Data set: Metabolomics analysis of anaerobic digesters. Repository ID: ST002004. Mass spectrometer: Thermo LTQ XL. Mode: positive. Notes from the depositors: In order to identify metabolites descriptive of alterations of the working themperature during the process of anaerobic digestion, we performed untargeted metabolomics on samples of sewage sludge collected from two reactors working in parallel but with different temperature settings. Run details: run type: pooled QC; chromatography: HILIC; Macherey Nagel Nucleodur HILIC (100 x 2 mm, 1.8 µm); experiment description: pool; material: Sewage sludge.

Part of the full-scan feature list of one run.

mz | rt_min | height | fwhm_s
136.939 | 6.36 | 9.8e3 | 22
96.921 | 6.36 | 8.8e3 | 22
113.070 | 6.38 | 1.9e4 | 23
455.352 | 6.38 | 1.3e4 | 8
113.047 | 6.39 | 1.5e4 | 13
326.068 | 6.39 | 9.9e3 | 15
258.181 | 6.39 | 9.0e3 | 18
60.044 | 6.41 | 2.4e5 | 18
120.966 | 6.41 | 1.2e4 | 17
165.109 | 6.42 | 4.2e4 | 6
294.154 | 6.42 | 1.3e4 | 21
146.093 | 6.42 | 8.7e3 | 15
315.084 | 6.44 | 1.9e4 | 9
492.303 | 6.44 | 1.3e4 | 7
433.283 | 6.44 | 1.1e4 | 38
268.097 | 6.45 | 1.7e4 | 24
430.264 | 6.47 | 2.8e4 | 35
112.896 | 6.47 | 1.3e4 | 4
250.079 | 6.47 | 8.7e3 | 20
266.053 | 6.48 | 4.8e4 | 28
113.047 | 6.48 | 1.0e4 | 18
246.242 | 6.48 | 8.3e3 | 17
74.096 | 6.50 | 1.5e5 | 21
432.280 | 6.50 | 7.4e4 | 36
81.988 | 6.50 | 1.7e4 | 9
111.066 | 6.50 | 1.5e4 | 16
302.305 | 6.50 | 1.4e4 | 38
112.895 | 6.50 | 1.3e4 | 41
286.122 | 6.50 | 1.3e4 | 8
104.992 | 6.50 | 1.1e4 | 11
138.091 | 6.50 | 8.7e3 | 19
398.003 | 6.50 | 8.2e3 | 14
453.208 | 6.51 | 1.6e4 | 26
340.144 | 6.51 | 1.0e4 | 16
372.347 | 6.53 | 9.1e3 | 16
120.966 | 6.53 | 8.8e3 | 5
112.057 | 6.53 | 8.6e3 | 9
114.091 | 6.54 | 1.5e4 | 7
286.107 | 6.56 | 1.7e4 | 4
386.239 | 6.56 | 1.3e4 | 10
414.321 | 6.56 | 1.2e4 | 21
288.117 | 6.56 | 1.1e4 | 12
228.102 | 6.56 | 8.8e3 | 22
228.093 | 6.56 | 8.6e3 | 14
165.113 | 6.57 | 7.4e4 | 13
124.086 | 6.57 | 2.0e4 | 49
339.141 | 6.59 | 6.7e4 | 20
130.159 | 6.62 | 2.1e5 | 49
118.086 | 6.62 | 3.5e4 | 30
104.992 | 6.63 | 1.1e4 | 11
194.854 | 6.63 | 1.1e4 | 40
113.047 | 6.63 | 9.6e3 | 7
254.175 | 6.65 | 5.1e4 | 14
286.150 | 6.65 | 2.0e4 | 14
482.405 | 6.65 | 1.0e4 | 61
165.109 | 6.66 | 6.0e4 | 20
379.147 | 6.66 | 2.2e4 | 24
469.203 | 6.66 | 1.9e4 | 10
143.081 | 6.68 | 8.5e3 | 15
493.306 | 6.69 | 9.6e3 | 5
101.071 | 6.71 | 3.8e4 | 22
522.597 | 6.71 | 9.1e3 | 14
112.048 | 6.72 | 2.7e4 | 7
146.094 | 6.72 | 8.6e3 | 17
88.075 | 6.74 | 2.2e5 | 4
495.194 | 6.74 | 2.6e4 | 28
60.044 | 6.75 | 2.5e5 | 8
288.117 | 6.77 | 9.6e3 | 23
453.325 | 6.78 | 1.4e4 | 7
112.054 | 6.78 | 1.2e4 | 11
448.275 | 6.80 | 2.1e4 | 27
190.012 | 6.80 | 1.6e4 | 14
164.102 | 6.80 | 9.0e3 | 26
290.086 | 6.80 | 9.0e3 | 10
242.113 | 6.80 | 8.5e3 | 32
471.182 | 6.81 | 5.2e4 | 18
494.300 | 6.81 | 1.3e4 | 13
269.107 | 6.83 | 2.8e4 | 18
435.326 | 6.83 | 9.2e3 | 8
243.183 | 6.83 | 8.6e3 | 13
60.044 | 6.84 | 2.6e5 | 6
474.290 | 6.84 | 2.3e4 | 27
153.053 | 6.84 | 1.5e4 | 12
459.351 | 6.84 | 1.2e4 | 14
306.060 | 6.86 | 6.2e4 | 35
165.109 | 6.86 | 6.0e4 | 6
455.349 | 6.86 | 4.5e4 | 19
497.235 | 6.86 | 3.2e4 | 11
363.141 | 6.86 | 1.7e4 | 30
511.188 | 6.86 | 1.5e4 | 9
472.186 | 6.86 | 1.1e4 | 27
498.400 | 6.86 | 1.1e4 | 10
343.216 | 6.86 | 9.1e3 | 15
511.395 | 6.87 | 1.7e5 | 13
453.361 | 6.89 | 1.8e4 | 5
526.431 | 6.89 | 1.8e4 | 16
475.312 | 6.89 | 1.8e4 | 9
286.106 | 6.89 | 1.6e4 | 10
476.306 | 6.90 | 8.1e4 | 15
360.223 | 6.90 | 4.1e4 | 23
111.066 | 6.90 | 2.3e4 | 12
286.120 | 6.90 | 2.0e4 | 13
326.157 | 6.90 | 1.5e4 | 12
152.054 | 6.90 | 1.2e4 | 9
325.073 | 6.90 | 1.1e4 | 18
223.074 | 6.90 | 1.1e4 | 17
513.230 | 6.90 | 8.3e3 | 19
342.212 | 6.92 | 5.9e4 | 25
529.198 | 6.92 | 1.3e4 | 12
302.269 | 6.92 | 1.2e4 | 7
113.054 | 6.92 | 1.0e4 | 14
244.093 | 6.93 | 2.5e5 | 15
327.381 | 6.93 | 1.5e4 | 14
487.177 | 6.95 | 2.2e4 | 9
88.075 | 6.96 | 2.1e5 | 15
406.202 | 6.96 | 1.6e5 | 19
381.152 | 6.96 | 1.9e4 | 19
334.295 | 6.96 | 1.1e4 | 13
453.323 | 6.96 | 9.0e3 | 11
60.044 | 6.98 | 2.7e5 | 8
326.378 | 6.98 | 5.7e4 | 11
230.248 | 6.98 | 1.9e4 | 11
282.048 | 6.98 | 1.7e4 | 11
245.096 | 6.98 | 1.7e4 | 15
355.136 | 6.98 | 9.6e3 | 19
172.152 | 6.99 | 1.0e4 | 8
81.988 | 6.99 | 9.3e3 | 23
365.178 | 6.99 | 8.6e3 | 19
274.238 | 7.01 | 1.9e4 | 11
356.352 | 7.01 | 1.7e4 | 6
83.060 | 7.01 | 1.5e4 | 18
292.275 | 7.01 | 1.2e4 | 6
170.128 | 7.01 | 8.6e3 | 16
276.280 | 7.02 | 4.7e4 | 15
111.066 | 7.02 | 2.3e4 | 20
274.259 | 7.02 | 2.1e4 | 11
146.094 | 7.02 | 1.4e4 | 18
216.159 | 7.02 | 1.2e4 | 7
359.371 | 7.02 | 1.0e4 | 11
274.254 | 7.04 | 1.2e4 | 15
274.406 | 7.04 | 1.0e4 | 16
332.331 | 7.04 | 9.6e3 | 12
300.289 | 7.05 | 1.2e5 | 6
274.268 | 7.05 | 5.9e4 | 14
325.073 | 7.07 | 1.6e4 | 8
358.343 | 7.07 | 1.4e4 | 7
176.139 | 7.07 | 1.2e4 | 34
88.075 | 7.08 | 2.0e5 | 24
286.274 | 7.08 | 3.2e4 | 6
304.300 | 7.08 | 2.8e4 | 6
262.238 | 7.08 | 1.2e4 | 13
274.339 | 7.08 | 9.0e3 | 8
165.109 | 7.10 | 1.2e5 | 13
358.368 | 7.10 | 3.5e4 | 17
274.289 | 7.10 | 1.8e4 | 14
672.491 | 7.10 | 1.1e4 | 12
164.079 | 7.10 | 9.1e3 | 27
118.086 | 7.11 | 4.1e4 | 33
274.251 | 7.11 | 1.0e4 | 14
272.258 | 7.13 | 1.5e5 | 7
520.331 | 7.13 | 6.9e4 | 30
585.425 | 7.13 | 2.9e4 | 8
614.446 | 7.13 | 2.7e4 | 7
643.467 | 7.13 | 2.5e4 | 4
330.311 | 7.13 | 1.8e4 | 10
124.086 | 7.13 | 1.2e4 | 39
527.384 | 7.14 | 3.5e4 | 9
556.907 | 7.14 | 2.4e4 | 13
275.271 | 7.14 | 2.0e4 | 10
60.044 | 7.16 | 2.7e5 | 10
114.091 | 7.16 | 1.6e4 | 6
258.242 | 7.17 | 3.3e5 | 5
274.280 | 7.17 | 5.7e4 | 14
364.091 | 7.17 | 9.4e3 | 13
242.284 | 7.19 | 3.4e5 | 14
368.425 | 7.19 | 4.1e4 | 9
556.405 | 7.19 | 3.2e4 | 11
286.107 | 7.19 | 1.8e4 | 27
328.321 | 7.19 | 1.7e4 | 16
316.296 | 7.19 | 1.5e4 | 10
322.054 | 7.20 | 4.6e4 | 12
344.167 | 7.20 | 3.2e4 | 20
498.363 | 7.20 | 1.9e4 | 14
60.044 | 7.22 | 2.5e5 | 6
284.098 | 7.23 | 2.2e5 | 14
371.265 | 7.23 | 2.4e4 | 25
313.154 | 7.23 | 2.0e4 | 8
59.061 | 7.23 | 1.0e4 | 16
146.099 | 7.23 | 8.8e3 | 28
246.242 | 7.25 | 4.3e4 | 15
330.336 | 7.25 | 2.8e4 | 23
541.260 | 7.25 | 2.3e4 | 5
390.357 | 7.25 | 2.0e4 | 11
518.316 | 7.25 | 1.9e4 | 13
212.086 | 7.25 | 1.2e4 | 32
372.347 | 7.25 | 1.2e4 | 27
318.300 | 7.26 | 2.1e5 | 12
165.107 | 7.26 | 1.3e4 | 10
242.087 | 7.26 | 1.1e4 | 16
164.140 | 7.26 | 1.0e4 | 8
